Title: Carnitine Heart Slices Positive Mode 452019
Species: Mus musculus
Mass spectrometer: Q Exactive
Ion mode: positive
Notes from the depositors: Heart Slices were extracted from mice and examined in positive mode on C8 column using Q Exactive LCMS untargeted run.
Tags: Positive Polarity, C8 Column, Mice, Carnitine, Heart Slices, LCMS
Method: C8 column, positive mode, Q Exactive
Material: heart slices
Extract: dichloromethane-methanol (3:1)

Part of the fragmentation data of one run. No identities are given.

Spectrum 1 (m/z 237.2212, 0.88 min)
55.0550=443
55.9351=571
57.0706=404
67.0549=740
69.0705=566
79.0548=489
81.0704=999
83.0859=493
91.0545=337
93.0702=654
95.0495=377
95.0860=811
105.0701=371
109.1014=381
120.0810=302
121.1012=357
126.0219=371
132.0809=346
136.9312=732
137.0458=521
146.0602=551
154.9417=801
172.9526=601
185.9014=469
187.9165=325
190.9252=403
192.1017=659
195.9300=516
195.9858=305
196.9442=502
213.9410=902
213.9961=406
214.9544=661
215.9116=773
219.2108=302
237.2216=425

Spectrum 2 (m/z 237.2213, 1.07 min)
55.0550=577
55.9352=794
57.0707=500
67.0548=799
69.0705=585
79.0547=486
81.0704=999
83.0860=356
91.0546=376
93.0704=494
95.0859=879
97.1014=324
107.0494=314
107.0857=396
109.1016=379
121.0652=374
121.1014=316
123.0440=469
132.0812=416
135.1169=318
136.9312=555
137.0458=880
154.9416=685
172.9526=446
183.9123=457
185.9009=428
190.9250=320
192.1019=647
195.9298=415
213.9221=651
213.9411=666
213.9961=316
214.9555=410
215.9115=601
233.9233=354
237.2209=454

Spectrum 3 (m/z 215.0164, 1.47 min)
55.0550=682
56.9654=719
57.0342=340
57.0706=367
67.0548=706
69.0704=650
71.0496=377
72.0814=999
74.0065=343
79.0547=617
81.0704=872
83.0496=364
84.0813=617
84.9603=702
85.0652=331
85.0764=456
88.0763=601
90.0552=518
91.0544=611
93.0703=605
95.0858=904
105.0702=376
107.0860=430
109.1013=332
111.0444=486
112.1123=861
129.1391=584
133.1015=411
136.9311=683
154.9416=920
155.0704=471
157.0262=449
172.9525=611
195.9860=415
196.9448=555
213.1645=386

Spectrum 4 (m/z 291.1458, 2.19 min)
85.0289=101
137.0457=999
138.0498=47
291.1447=202

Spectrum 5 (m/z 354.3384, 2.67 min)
85.0288=999
86.0321=44
285.2055=42
354.3385=97

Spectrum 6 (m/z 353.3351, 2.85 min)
85.0289=999
86.0321=41
285.2052=42
353.3354=472

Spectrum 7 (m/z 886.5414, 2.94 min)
86.0969=341
98.9845=41
104.1073=49
124.9999=235
184.0733=999
185.0769=49

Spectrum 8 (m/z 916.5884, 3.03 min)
71.0735=41
86.0969=350
104.1073=47
124.9999=237
184.0733=999
185.0769=60

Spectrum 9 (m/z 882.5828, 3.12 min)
71.0735=42
86.0969=349
124.9999=239
184.0733=999
185.0769=54

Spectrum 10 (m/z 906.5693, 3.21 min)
71.0735=42
86.0968=367
124.9998=222
184.0732=999
185.0768=60

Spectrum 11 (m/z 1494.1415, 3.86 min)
124.9997=207
184.0730=999
185.0765=46
734.5673=104
735.5704=44
760.5813=80
1494.1417=68

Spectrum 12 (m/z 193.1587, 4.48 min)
55.0551=370
56.0502=464
67.0549=999
68.0502=358
79.0548=803
81.0341=404
81.0452=653
81.0704=924
83.0496=374
83.0608=423
91.0547=818
93.0703=598
95.0497=389
95.0859=568
97.0764=353
105.0702=588
107.0858=441
108.0561=357
109.0651=596
109.0762=620
110.0716=925
111.0802=354
112.0872=427
114.0665=555
119.0856=424
122.0716=392
124.0871=513
133.1013=408
134.0713=385
135.0441=642
136.0869=854
149.0820=556
150.1026=585
151.0977=857
175.0980=401
193.1586=501

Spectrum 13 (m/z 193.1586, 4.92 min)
55.0549=379
56.0502=431
67.0548=809
69.0704=308
79.0548=829
81.0341=446
81.0452=596
81.0704=999
83.0496=339
83.0608=378
91.0546=839
93.0702=732
95.0496=355
95.0608=355
95.0859=606
105.0701=550
107.0858=506
109.0650=603
109.0761=485
110.0716=741
112.0873=337
114.0664=494
119.0856=482
122.0714=353
124.0871=375
131.0855=325
133.1012=430
134.0712=326
135.0443=439
135.1167=434
136.0869=755
149.0821=463
150.1024=429
151.0977=651
166.1089=341
193.1591=497

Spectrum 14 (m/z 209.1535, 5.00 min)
55.0549=501
56.0502=449
67.0549=991
69.0704=499
70.0657=351
71.0498=326
79.0548=505
81.0341=358
81.0452=341
81.0704=999
83.0497=403
83.0609=438
91.0546=662
93.0703=849
95.0496=637
95.0608=323
95.0859=874
97.0651=362
97.0763=572
98.0718=320
105.0703=334
107.0858=427
109.1016=350
110.0717=442
111.0918=320
114.0665=376
119.0859=358
122.0714=585
123.0798=463
124.0871=370
135.1169=331
136.0869=398
149.0821=367
163.0979=787
166.1087=714
209.1536=573

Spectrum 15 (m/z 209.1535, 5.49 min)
55.0550=428
56.0502=543
67.0548=999
69.0705=534
70.0657=378
71.0498=325
79.0547=639
81.0339=305
81.0451=375
81.0704=817
82.0657=302
83.0495=340
83.0608=497
91.0546=562
93.0702=796
95.0496=492
95.0859=882
97.0765=464
105.0701=395
107.0857=408
109.0764=416
109.1012=419
110.0716=405
114.0664=357
117.9596=626
122.0714=586
123.0802=395
124.0873=510
125.0820=321
136.0863=326
150.1023=306
163.0977=841
164.0823=317
165.1133=430
166.1080=679
209.1537=564

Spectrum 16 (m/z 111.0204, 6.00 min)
77.9993=541
78.9995=67
87.0045=999
88.0046=365
89.0024=123
96.0096=41
97.0098=70

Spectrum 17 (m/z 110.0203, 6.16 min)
77.9993=550
87.0044=999
88.0046=235
89.0022=41
96.0097=61

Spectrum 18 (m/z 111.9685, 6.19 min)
72.9377=258
77.9992=471
78.9996=99
87.0045=999
88.0047=450
89.0024=151
90.9481=61
96.0094=59
97.0100=87
98.0077=41

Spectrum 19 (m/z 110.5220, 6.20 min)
72.9376=41
77.9993=539
78.9994=44
86.0068=50
87.0045=999
88.0046=231
89.0023=94

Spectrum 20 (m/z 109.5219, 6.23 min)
77.9993=545
86.0068=51
87.0045=999
88.0046=177

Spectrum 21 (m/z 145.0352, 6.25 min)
60.9873=74
62.9298=396
64.9279=117
78.9977=41
84.9602=113
103.9559=206
104.0091=89
105.9542=63
118.0655=42
121.9663=999
122.0194=710
123.9645=318
145.0354=58

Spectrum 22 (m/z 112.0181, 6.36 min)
70.9423=55
72.9377=573
77.9993=418
78.9994=74
87.0044=999
88.0046=459
89.0023=150
90.9480=101
97.0097=96

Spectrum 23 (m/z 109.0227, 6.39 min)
77.9993=494
86.0068=60
87.0045=999
96.0097=47

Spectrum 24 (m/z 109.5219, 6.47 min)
77.9993=517
86.0068=51
87.0044=999
88.0046=250
96.0097=52

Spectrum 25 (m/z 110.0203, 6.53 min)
70.9424=43
77.9993=516
78.9994=49
86.0068=60
87.0045=999
88.0046=324
89.0025=55
96.0098=40
97.0099=87

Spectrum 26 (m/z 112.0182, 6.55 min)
69.0341=53
70.9425=97
72.9377=999
77.9993=499
78.9994=77
87.0044=971
88.0046=568
89.0023=215
90.9480=181
96.0096=71
97.0099=84
98.0079=54

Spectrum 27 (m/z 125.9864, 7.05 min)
67.9354=56
81.0704=40
84.9601=999
102.9705=51
124.0588=101

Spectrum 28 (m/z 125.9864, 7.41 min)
84.9601=999
102.9705=53
124.0589=102
124.0869=41
